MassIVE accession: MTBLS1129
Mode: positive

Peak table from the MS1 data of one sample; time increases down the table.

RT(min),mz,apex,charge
0.35,305.921,7.7e3,-
0.35,246.183,7.2e3,-
0.35,157.108,6.8e3,-
0.35,631.872,5.7e3,-
0.35,457.832,5.5e3,-
0.35,441.854,4.5e3,-
0.35,341.992,4.5e3,-
0.35,174.898,3.8e3,-
0.35,620.810,3.8e3,-
0.36,511.910,2.3e4,-
0.36,367.143,2.2e4,-
0.36,332.960,2.1e4,-
0.36,495.936,2.1e4,-
0.36,369.031,1.9e4,-
0.36,124.999,1.2e4,-
0.36,189.136,1.0e4,-
0.36,336.952,9.8e3,-
0.36,514.342,9.6e3,-
0.36,658.909,9.4e3,-
0.36,320.978,9.2e3,-
0.36,513.904,6.6e3,-
0.36,374.099,6.4e3,-
0.36,532.003,6.2e3,-
0.36,516.027,4.0e3,-
0.36,331.200,3.9e3,-
0.36,499.927,3.5e3,-
0.36,84.044,2.2e4,-
0.36,159.077,1.3e4,-
0.36,126.022,1.2e4,-
0.36,219.050,9.7e3,-
0.36,304.166,8.5e3,-
0.36,435.993,7.5e3,-
0.36,483.950,7.2e3,-
0.36,102.055,6.3e3,-
0.36,549.059,6.2e3,-
0.36,430.012,5.1e3,-
0.36,445.995,4.9e3,-
0.36,371.993,4.6e3,-
0.36,377.982,3.8e3,-
0.36,908.274,3.7e3,-
0.37,381.084,2.2e4,1
0.37,283.020,1.7e4,-
0.37,340.023,1.2e4,-
0.37,365.109,1.1e4,-
0.37,300.060,8.2e3,-
0.37,324.051,6.2e3,-
0.37,255.068,6.0e3,-
0.37,565.036,5.7e3,-
0.37,433.212,4.3e3,-
0.37,330.072,4.1e3,-
0.37,430.237,3.2e3,-
0.37,543.139,2.4e4,1
0.37,746.219,1.1e4,1
0.37,334.041,6.2e3,-
0.37,730.248,5.5e3,-
0.38,264.121,1.4e4,-
0.38,503.012,1.4e4,-
0.38,332.100,9.9e3,-
0.38,171.151,9.7e3,-
0.38,628.027,4.7e3,-
0.38,612.057,4.5e3,-
0.38,370.071,3.5e3,-
0.38,115.050,3.5e3,-
0.38,386.030,3.2e3,-
0.38,427.311,1.5e4,-
0.38,487.037,1.4e4,1
0.38,274.097,9.9e3,-
0.38,228.981,9.2e3,-
0.38,308.093,8.6e3,-
0.38,488.263,7.1e3,-
0.38,352.068,6.2e3,-
0.38,422.111,4.8e3,-
0.38,563.025,4.0e3,-
0.38,391.150,3.7e3,-
0.38,646.056,3.7e3,-
0.38,684.008,3.3e3,-
0.39,317.195,1.3e4,-
0.39,102.091,1.2e4,-
0.39,174.113,1.1e4,-
0.39,705.195,6.3e3,1
0.39,138.055,5.5e3,-
0.39,233.027,4.2e3,-
0.39,260.053,4.1e3,-
0.39,329.090,3.9e3,-
0.39,689.220,3.4e3,-
0.40,343.214,1.7e4,1
0.40,369.254,1.6e4,1
0.40,345.218,1.2e4,-
0.40,192.125,1.1e4,-
0.40,546.304,1.1e4,1
0.40,374.219,8.1e3,-
0.40,329.197,8.0e3,1
0.40,375.220,7.1e3,-
0.40,273.657,6.8e3,-
0.40,388.233,6.3e3,-
0.40,333.145,5.6e3,-
0.40,127.033,4.9e3,-
0.40,403.089,4.3e3,-
0.40,432.245,3.8e3,-
0.40,359.205,3.5e3,-
0.40,362.017,2.4e4,-
0.40,247.044,1.9e4,1
0.40,238.042,1.9e4,-
0.40,112.050,1.8e4,-
0.40,386.244,1.6e4,-
0.40,360.227,1.5e4,-
0.40,170.076,1.4e4,-
0.40,517.268,1.4e4,1
0.40,346.043,1.3e4,-
0.40,187.110,1.2e4,-
0.40,324.060,1.2e4,-
0.40,363.192,1.1e4,-
0.40,542.371,1.1e4,1
0.40,330.063,9.7e3,-
0.40,276.123,9.4e3,-
0.40,272.173,9.1e3,-
0.40,314.085,7.9e3,-
0.40,373.222,6.0e3,-
0.40,88.021,6.0e3,-
0.40,331.209,5.3e3,-
0.40,277.103,5.1e3,-
0.40,311.971,5.1e3,1
0.40,344.088,5.0e3,-
0.40,499.122,4.9e3,-
0.40,315.204,4.7e3,-
0.40,417.252,4.4e3,-
0.40,399.974,4.3e3,-
0.40,303.206,4.2e3,-
0.40,383.999,4.2e3,-
0.40,173.093,4.1e3,-
0.40,484.126,3.9e3,-
0.40,402.239,3.9e3,-
0.40,194.050,3.3e3,-
0.40,320.112,3.2e3,-
0.40,426.276,3.2e3,-
0.41,361.188,1.9e4,-
0.41,188.130,1.8e4,-
0.41,161.136,1.3e4,-
0.41,228.081,1.1e4,-
0.41,125.071,8.4e3,-
0.41,306.133,6.0e3,-
0.41,327.070,5.9e3,-
0.41,229.121,5.7e3,-
0.41,363.003,4.6e3,-
0.41,246.180,4.0e3,-
0.41,347.033,3.7e3,-
0.41,178.088,3.7e3,-
0.41,405.209,3.6e3,-
0.41,404.216,3.3e3,-
0.41,234.911,3.2e3,-
0.41,222.034,7.3e3,-
0.41,179.991,4.4e3,-
0.41,275.936,4.0e3,-
0.42,136.932,1.5e4,-
0.42,189.129,5.9e3,-
0.42,161.982,5.9e3,1
0.42,283.985,3.8e3,-
0.42,316.998,3.7e3,-
0.42,192.161,6.1e3,1
0.42,147.114,4.7e3,-
0.43,193.931,6.0e3,-
0.43,205.102,1.2e4,-
0.43,202.038,4.3e3,-
0.43,292.201,3.6e3,-
0.44,265.026,6.1e3,-
0.45,204.997,7.7e3,-
0.45,668.033,3.5e3,-
0.46,270.955,1.2e4,-
0.46,218.983,9.4e3,-
0.46,188.178,4.1e3,-
0.46,223.965,3.9e3,-
0.47,218.986,9.3e3,-
0.47,232.013,7.6e3,-
0.47,307.001,6.3e3,-
0.47,297.994,5.4e3,-
0.47,172.977,4.7e3,-
0.47,646.046,9.8e3,1
0.49,195.970,1.9e4,-
0.49,123.040,4.4e3,-
0.50,223.011,4.5e3,-
0.51,188.129,4.6e3,-
0.51,185.024,3.3e3,-
0.51,152.057,1.5e4,1
0.51,125.071,7.1e3,-
0.51,236.073,6.9e3,-
0.51,187.058,3.7e3,-
0.51,255.010,3.2e3,-
0.52,141.002,1.5e4,-
0.52,429.257,8.2e3,-
0.52,88.022,8.1e3,-
0.52,199.190,4.1e3,-
0.53,202.038,1.2e4,-
0.53,296.064,5.2e3,-
0.53,189.124,1.5e4,-
0.53,327.067,9.6e3,-
0.53,334.123,5.3e3,-
0.53,211.105,4.0e3,-
0.54,371.111,2.3e4,1
0.54,241.013,1.9e4,-
0.54,146.027,1.0e4,-
